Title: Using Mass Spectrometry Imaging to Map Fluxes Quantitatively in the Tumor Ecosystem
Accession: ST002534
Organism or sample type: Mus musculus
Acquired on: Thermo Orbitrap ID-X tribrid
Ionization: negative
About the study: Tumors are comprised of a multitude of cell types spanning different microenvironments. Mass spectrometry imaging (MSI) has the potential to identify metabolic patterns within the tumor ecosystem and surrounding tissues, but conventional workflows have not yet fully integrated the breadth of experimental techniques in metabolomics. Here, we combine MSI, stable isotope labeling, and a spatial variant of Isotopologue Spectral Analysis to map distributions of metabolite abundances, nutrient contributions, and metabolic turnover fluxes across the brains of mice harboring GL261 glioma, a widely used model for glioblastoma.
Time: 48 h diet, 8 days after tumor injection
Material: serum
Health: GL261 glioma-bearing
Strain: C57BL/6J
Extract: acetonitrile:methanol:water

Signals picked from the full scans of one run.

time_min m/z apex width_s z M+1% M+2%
1.00 521.335 3.1e4 8 - - -
1.00 143.071 3.0e4 14 - - -
1.00 603.314 3.0e4 12 - - -
1.00 454.285 3.0e4 10 - - -
1.00 463.283 3.0e4 12 - - -
1.00 453.282 3.0e4 10 - - -
1.00 567.389 2.8e4 10 - - -
1.00 483.319 2.8e4 12 - - -
1.00 506.311 2.4e4 8 - - -
1.00 562.373 2.4e4 10 - - -
1.00 588.331 2.3e4 10 - - -
1.00 628.353 2.2e4 12 - - -
1.00 481.236 2.2e4 12 - - -
1.00 496.332 2.0e4 10 - - -
1.00 503.302 1.9e4 12 - - -
1.00 564.380 1.9e4 8 - - -
1.00 416.259 1.8e4 8 - - -
1.00 479.300 1.8e4 10 - - -
1.00 96.977 1.7e4 10 - - -
1.00 504.308 1.7e4 10 - - -
1.00 164.901 1.6e4 12 - - -
1.00 155.071 1.4e4 10 - - -
1.00 418.266 1.3e4 8 - - -
1.00 202.079 1.2e4 10 - - -
1.00 171.066 1.2e4 12 - - -
1.03 578.310 6.1e4 10 1 56 -
1.03 570.342 5.4e4 12 1 40 -
1.03 518.325 4.6e4 12 1 52 -
1.03 237.124 3.8e4 14 - - -
1.03 568.393 2.9e4 10 - - -
1.03 178.880 2.8e4 10 - - -
1.03 253.017 2.7e4 8 - - -
1.03 118.992 2.5e4 10 - - -
1.03 159.066 2.1e4 18 - - -
1.03 561.369 2.1e4 12 - - -
1.03 135.045 1.3e4 12 - - -
1.06 130.931 1.3e5 14 - - -
1.06 83.025 1.1e5 8 - - -
1.06 73.029 9.7e4 6 - - -
1.06 148.906 8.9e4 8 - - -
1.06 201.113 7.9e4 10 - - -
1.06 225.160 7.4e4 8 - - -
1.06 378.241 5.6e4 6 - - -
1.06 101.024 5.1e4 10 - - -
1.06 132.929 4.3e4 29 - - -
1.06 267.123 4.2e4 16 - - -
1.06 185.081 3.4e4 12 - - -
1.06 325.184 2.2e4 12 - - -
1.06 127.040 1.8e4 14 - - -
1.06 215.092 1.3e4 14 - - -
1.10 88.012 1.0e5 6 - - -
1.10 187.097 6.4e4 8 - - -
1.10 204.066 5.1e4 10 - - -
1.10 116.934 4.4e4 12 - - -
1.10 174.956 3.5e4 6 - - -
1.10 127.897 3.4e4 6 - - -
1.10 132.868 3.3e4 10 - - -
1.10 105.047 2.7e4 6 - - -
1.10 155.002 2.4e4 20 - - -
1.10 169.098 2.2e4 10 - - -
1.10 156.946 1.7e4 6 - - -
1.10 147.946 1.4e4 8 - - -
1.10 134.865 1.4e4 10 - - -
1.13 166.054 1.1e5 18 - - -
1.16 204.068 1.2e4 12 - - -
1.16 191.062 5.9e3 10 - - -
1.16 858.628 3.6e3 18 - - -
1.20 188.047 7.8e3 10 - - -
1.20 273.987 6.8e3 28 - - -
1.20 817.580 5.7e3 14 - - -
1.23 172.958 1.0e5 16 - - -
1.23 154.948 9.6e4 20 1 3 -
1.23 273.985 1.1e4 27 - - -
1.23 128.036 6.4e3 12 - - -
1.23 100.985 4.0e3 20 - - -
1.26 129.019 1.7e4 18 - - -
1.26 123.903 1.6e4 12 - - -
1.26 232.924 9.9e3 25 - - -
1.26 129.020 9.4e3 14 - - -
1.26 235.953 4.9e3 18 - - -
1.26 862.641 4.5e3 29 - - -
1.26 832.572 3.4e3 12 - - -
1.26 345.208 2.9e3 14 - - -
1.30 75.010 1.9e4 14 - - -
1.30 336.898 7.5e3 26 - - -
1.30 155.947 4.6e3 20 - - -
1.30 232.926 4.3e3 20 - - -
1.30 194.940 3.7e3 14 - - -
1.30 876.612 3.4e3 12 - - -
1.33 164.901 6.1e3 10 - - -
1.33 173.957 5.0e3 23 - - -
1.33 235.955 4.2e3 14 - - -
1.33 235.172 4.1e3 16 - - -
1.37 198.954 6.1e3 31 - - -
1.37 194.907 5.2e3 20 - - -
1.37 276.934 4.6e3 22 - - -
1.40 108.996 8.3e4 16 - - -
1.40 96.977 2.6e4 34 - - -
1.40 75.010 1.2e4 16 - - -
1.40 194.905 1.2e4 22 - - -
1.40 162.903 9.7e3 18 - - -
1.40 594.342 8.9e3 22 1 55 -
1.40 162.905 5.7e3 10 - - -
1.40 410.242 5.4e3 14 - - -
1.40 283.273 3.6e3 16 - - -
1.40 121.040 3.5e3 16 - - -
1.40 258.920 2.9e3 14 - - -
1.44 95.980 4.3e4 33 1 10 -
1.44 148.906 2.0e4 10 - - -
1.44 171.104 1.4e4 42 - - -
1.44 118.993 7.6e3 48 - - -
1.44 248.973 5.1e3 20 - - -
1.44 276.931 5.1e3 26 - - -
1.44 102.056 4.4e3 26 - - -
1.44 600.380 3.5e3 18 - - -
1.47 227.202 1.1e5 22 1 5 -
1.47 241.217 4.9e4 26 1 9 -
1.47 189.050 8.8e3 16 - - -
1.47 242.178 6.2e3 14 - - -
1.47 205.161 6.0e3 31 - - -
1.47 115.077 5.7e3 32 - - -
1.47 283.274 5.4e3 14 - - -
1.47 297.243 4.8e3 34 - - -
1.47 331.000 4.2e3 18 - - -
1.47 198.956 3.8e3 22 - - -
1.47 135.967 3.6e3 20 - - -
1.47 225.186 3.2e3 14 - - -
1.47 199.134 3.0e3 14 - - -
1.50 241.219 4.8e4 12 1 10 -
1.50 199.170 3.7e4 22 1 16 -
1.50 180.878 3.5e4 14 - - -
1.50 171.140 2.8e4 18 1 16 -
1.50 213.186 1.8e4 22 - - -
1.50 157.087 1.7e4 22 - - -
1.50 154.949 1.5e4 12 - - -
1.50 143.109 1.4e4 34 - - -
1.50 253.219 1.3e4 32 - - -
1.50 185.154 1.2e4 22 - - -
1.50 75.962 1.0e4 40 - - -
1.50 185.156 7.7e3 22 - - -
1.50 242.220 6.4e3 22 - - -
1.50 213.149 5.5e3 24 - - -
1.50 311.295 3.6e3 12 - - -
1.50 117.019 3.3e3 22 - - -
1.50 227.129 3.1e3 14 - - -
1.54 178.881 1.3e5 12 - - -
1.54 146.908 5.5e4 22 - - -
1.54 171.139 4.4e4 22 1 10 -
1.54 101.061 3.8e4 10 - - -
1.54 146.909 2.7e4 16 - - -
1.54 199.172 2.5e4 22 1 24 -
1.54 148.906 1.8e4 14 - - -
1.54 180.880 1.7e4 16 - - -
1.54 74.991 1.1e4 24 - - -
1.54 597.352 5.6e3 24 - - -
1.54 163.078 4.0e3 16 - - -
1.54 267.813 4.0e3 12 - - -
1.57 93.001 4.1e4 14 - - -
1.57 318.979 1.5e4 30 - - -
1.57 269.251 1.1e4 52 - - -
1.57 114.936 1.1e4 22 - - -
1.57 78.967 1.0e4 34 - - -
1.57 136.974 9.4e3 10 - - -
1.57 157.088 7.9e3 16 - - -
1.60 293.176 8.2e4 28 1 14 -
1.60 514.284 1.3e4 20 1 32 -
1.60 147.066 1.1e4 10 - - -
1.60 239.142 7.4e3 14 - - -
1.60 615.399 5.4e3 16 - - -
1.60 317.160 3.7e3 12 - - -
1.64 600.411 3.2e4 18 - - -
1.64 166.055 2.7e4 14 - - -
1.64 68.996 1.3e4 12 - - -
1.64 137.968 1.2e4 34 - - -
1.64 93.009 1.0e4 22 - - -
1.64 105.961 9.3e3 24 - - -
1.64 95.952 8.8e3 14 - - -
1.64 212.979 8.6e3 24 - - -
1.64 111.000 8.0e3 20 - - -
1.64 116.934 7.5e3 26 - - -
1.64 463.283 6.9e3 16 - - -
1.64 93.038 6.5e3 10 - - -
1.64 269.212 5.3e3 34 - - -
1.64 621.295 5.2e3 24 - - -
1.64 227.093 5.0e3 14 - - -
1.67 591.381 4.2e4 20 - - -
1.67 525.282 3.3e4 16 - - -
1.67 599.408 3.1e4 22 - - -
1.67 480.310 2.9e4 16 1 48 -
1.67 526.285 2.8e4 14 - - -
1.67 437.268 2.5e4 22 1 30 -
1.67 265.147 1.4e4 16 - - -
1.67 135.975 1.1e4 14 - - -
1.67 473.283 9.3e3 12 - - -
1.67 221.156 8.9e3 18 - - -
1.67 463.271 7.0e3 12 - - -
1.67 155.071 5.9e3 16 - - -
1.67 481.235 5.3e3 14 - - -
1.67 151.040 5.2e3 14 - - -
1.67 525.367 5.1e3 8 - - -
1.67 220.148 4.4e3 28 - - -
1.70 116.929 1.3e5 14 - - -
1.70 325.184 9.7e4 14 1 18 -
1.70 606.333 9.7e4 16 - - -
1.70 311.169 9.5e4 14 1 21 -
1.70 500.279 8.1e4 14 1 48 -
1.70 339.200 5.3e4 14 - - -
1.70 524.278 4.7e4 16 - - -
1.70 527.289 4.2e4 18 - - -
1.70 598.405 3.8e4 18 - - -
1.70 96.960 3.7e4 8 - - -
1.70 597.401 3.5e4 18 - - -
1.70 593.388 3.5e4 22 - - -
1.70 596.398 3.3e4 18 - - -
1.70 595.394 3.3e4 16 - - -
1.70 225.162 3.1e4 14 - - -
1.70 182.990 3.0e4 22 - - -
1.70 248.079 3.0e4 8 2 20 -
1.70 297.153 2.7e4 26 - - -
1.70 601.415 2.6e4 14 - - -
1.70 297.155 2.5e4 16 - - -
1.70 480.349 2.3e4 26 - - -
1.70 459.252 2.1e4 14 - - -
1.70 559.357 2.0e4 6 - - -
1.70 478.295 1.8e4 12 - - -
1.70 580.353 1.7e4 14 - - -
1.70 580.349 1.7e4 8 - - -
1.70 602.418 1.7e4 22 - - -
1.70 105.960 1.5e4 24 - - -
1.70 579.314 1.5e4 16 - - -
1.70 460.258 1.4e4 10 - - -
1.70 318.982 1.4e4 16 - - -
1.70 362.969 1.3e4 18 - - -
1.70 224.982 1.2e4 14 - - -
1.70 265.150 1.0e4 14 - - -
1.70 117.928 9.9e3 12 - - -
1.70 94.983 8.8e3 14 - - -
1.70 185.083 8.4e3 22 - - -
1.70 415.256 8.4e3 8 - - -
1.70 424.970 7.7e3 10 - - -
1.70 303.234 6.6e3 30 - - -
1.70 236.107 6.6e3 18 - - -
1.70 458.239 6.4e3 16 - - -
1.70 127.948 6.0e3 52 - - -
1.70 504.306 6.0e3 10 - - -
1.70 157.051 5.5e3 16 - - -
1.70 201.077 4.6e3 18 - - -
1.74 569.370 1.5e5 10 - - -
1.74 409.237 1.3e5 10 1 41 28
1.74 570.373 1.3e5 10 - - -
1.74 565.357 1.2e5 10 - - -
1.74 566.360 1.2e5 10 - - -
1.74 564.353 1.1e5 10 - - -
1.74 571.376 1.1e5 12 - - -
1.74 567.363 1.0e5 10 - - -
1.74 78.959 9.4e4 12 - - -
1.74 225.161 8.7e4 8 - - -
1.74 94.982 8.4e4 10 - - -
1.74 433.236 8.1e4 14 1 44 19
1.74 182.988 7.7e4 18 - - -
1.74 412.247 7.3e4 14 1 28 18
1.74 572.380 7.3e4 12 - - -
1.74 237.124 7.2e4 12 1 14 -
1.74 90.029 6.5e4 16 - - -
1.74 573.384 5.5e4 12 1 45 -
1.74 436.247 5.3e4 12 - - -
1.74 452.279 5.3e4 12 1 49 -
1.74 94.982 5.1e4 24 - - -
1.74 479.289 4.9e4 10 - - -
1.74 121.030 4.8e4 10 - - -
1.74 88.012 4.7e4 12 - - -
1.74 503.289 4.6e4 14 1 29 -
1.74 455.289 3.8e4 10 1 46 -
1.74 159.920 3.6e4 8 - - -
1.74 592.384 3.4e4 18 - - -
1.74 435.252 3.3e4 14 1 42 -
1.74 123.902 3.3e4 10 - - -
1.74 438.262 3.3e4 12 - - -
1.74 502.285 2.8e4 14 - - -
1.74 528.293 2.8e4 12 1 38 -
1.74 114.936 2.8e4 12 - - -
1.74 594.391 2.7e4 16 - - -
1.74 177.022 2.7e4 8 - - -
1.74 540.332 2.3e4 14 - - -
1.74 145.050 2.1e4 12 - - -
1.74 440.278 1.9e4 22 1 34 -
1.74 185.082 1.9e4 20 - - -
1.74 530.303 1.8e4 10 - - -
1.74 554.347 1.7e4 18 - - -
1.74 454.286 1.7e4 12 - - -
1.74 557.356 1.7e4 18 - - -
1.74 483.320 1.7e4 16 - - -
1.74 518.325 1.6e4 12 - - -
1.74 602.310 1.5e4 14 - - -
1.74 603.421 1.4e4 24 - - -
1.74 159.066 1.3e4 22 - - -
1.74 521.336 1.3e4 12 - - -
1.74 437.259 1.3e4 10 - - -
1.74 180.033 1.1e4 20 - - -
1.74 603.314 9.6e3 12 - - -
1.74 285.134 9.3e3 20 - - -
1.74 482.316 9.2e3 12 - - -
1.74 131.990 9.1e3 18 - - -
1.74 519.329 8.9e3 12 - - -
1.74 323.060 8.7e3 8 - - -
1.74 542.311 8.2e3 12 - - -
1.74 255.088 8.0e3 8 - - -
1.74 421.276 7.6e3 16 - - -
1.74 239.139 7.6e3 24 - - -
1.74 423.283 7.5e3 10 - - -
1.74 158.082 7.4e3 20 - - -
1.74 99.926 7.3e3 14 - - -
1.74 436.283 6.7e3 14 - - -
1.77 121.030 1.2e5 12 - - -
1.77 129.056 7.7e4 8 - - -
1.77 554.311 7.4e4 10 1 55 -
1.77 79.957 7.0e4 8 - - -
1.77 407.281 4.8e4 8 - - -
1.77 192.067 2.8e4 14 - - -
1.77 125.900 2.1e4 16 - - -
1.77 497.336 1.6e4 12 - - -
1.77 80.965 1.6e4 8 - - -
1.77 95.952 1.5e4 20 - - -
1.77 611.368 1.2e4 26 1 47 -
1.77 98.956 9.6e3 26 - - -
1.77 159.067 6.4e3 26 - - -
1.77 99.045 5.9e3 34 - - -
1.80 87.046 1.3e5 8 - - -
1.80 90.021 1.2e5 6 - - -
1.80 115.040 8.1e4 10 - - -
1.80 90.021 7.3e4 8 - - -
1.80 129.056 7.2e4 14 - - -
1.80 117.056 4.7e4 12 - - -
1.80 146.909 3.2e4 10 - - -
1.80 174.057 3.1e4 6 - - -
1.80 749.474 2.9e4 6 - - -
1.80 279.235 2.8e4 16 - - -
1.80 83.026 2.8e4 12 - - -
1.80 173.424 2.5e4 22 - - -
1.80 101.061 2.0e4 16 - - -
1.80 101.025 1.5e4 14 - - -
1.80 257.241 1.1e4 44 - - -
1.83 376.227 3.0e4 6 - - -
1.83 107.052 1.2e4 6 - - -
1.83 147.067 6.4e3 26 - - -
1.87 166.018 7.3e4 12 - - -
1.87 202.054 7.0e4 10 - - -
1.87 166.020 5.7e4 8 - - -
1.87 222.077 5.4e4 8 1 12 -
1.87 222.079 5.3e4 6 1 12 -
1.87 187.044 4.9e4 8 - - -
1.87 104.044 4.8e4 12 - - -
1.87 380.258 4.6e4 8 - - -
1.87 157.125 4.1e4 10 - - -
1.87 281.249 3.8e4 102 - - -
1.87 316.740 3.5e4 8 - - -
1.87 215.838 2.7e4 10 - - -
1.87 162.984 2.7e4 34 - - -
1.87 173.425 2.6e4 12 - - -
1.87 168.025 2.4e4 10 - - -
1.87 224.084 1.9e4 8 - - -
1.87 318.738 1.8e4 6 - - -
1.87 215.840 1.7e4 12 - - -
1.87 281.100 1.7e4 8 - - -
1.87 130.931 1.5e4 8 - - -
1.87 478.192 1.4e4 6 - - -
1.87 217.836 1.3e4 8 - - -
1.87 130.051 1.2e4 8 - - -
1.87 201.060 1.1e4 6 - - -
1.87 775.684 1.1e4 8 - - -
1.87 217.838 1.1e4 8 - - -
1.87 155.003 1.0e4 6 - - -
1.87 162.903 7.0e3 10 - - -
1.87 77.970 5.9e3 18 - - -
1.87 138.038 5.5e3 6 - - -
1.87 163.077 5.3e3 12 - - -
1.90 189.049 7.5e4 8 - - -
1.90 168.026 1.2e4 10 - - -
1.90 203.064 5.3e3 10 - - -
1.93 92.007 1.5e4 16 - - -
1.93 235.956 8.1e3 12 - - -
1.93 224.803 3.7e3 8 - - -
1.97 297.244 3.7e3 130 - - -
2.00 185.118 3.4e3 134 - - -
2.04 270.978 2.6e4 14 - - -
2.04 193.067 2.3e4 20 - - -
2.04 272.992 1.5e4 22 - - -
2.04 92.043 1.4e4 26 - - -
2.04 90.036 2.9e3 22 - - -
2.07 190.058 8.1e4 20 - - -
2.07 224.023 3.4e4 16 1 20 17
2.07 291.997 3.3e4 22 - - -
2.07 193.068 2.1e4 20 - - -
2.07 111.020 1.8e4 14 - - -
2.07 187.051 1.3e4 18 - - -
2.07 196.008 9.4e3 22 - - -
2.07 269.979 9.1e3 24 - - -
2.07 88.041 6.8e3 16 - - -
2.07 196.031 6.7e3 14 - - -
2.07 174.058 6.6e3 10 - - -
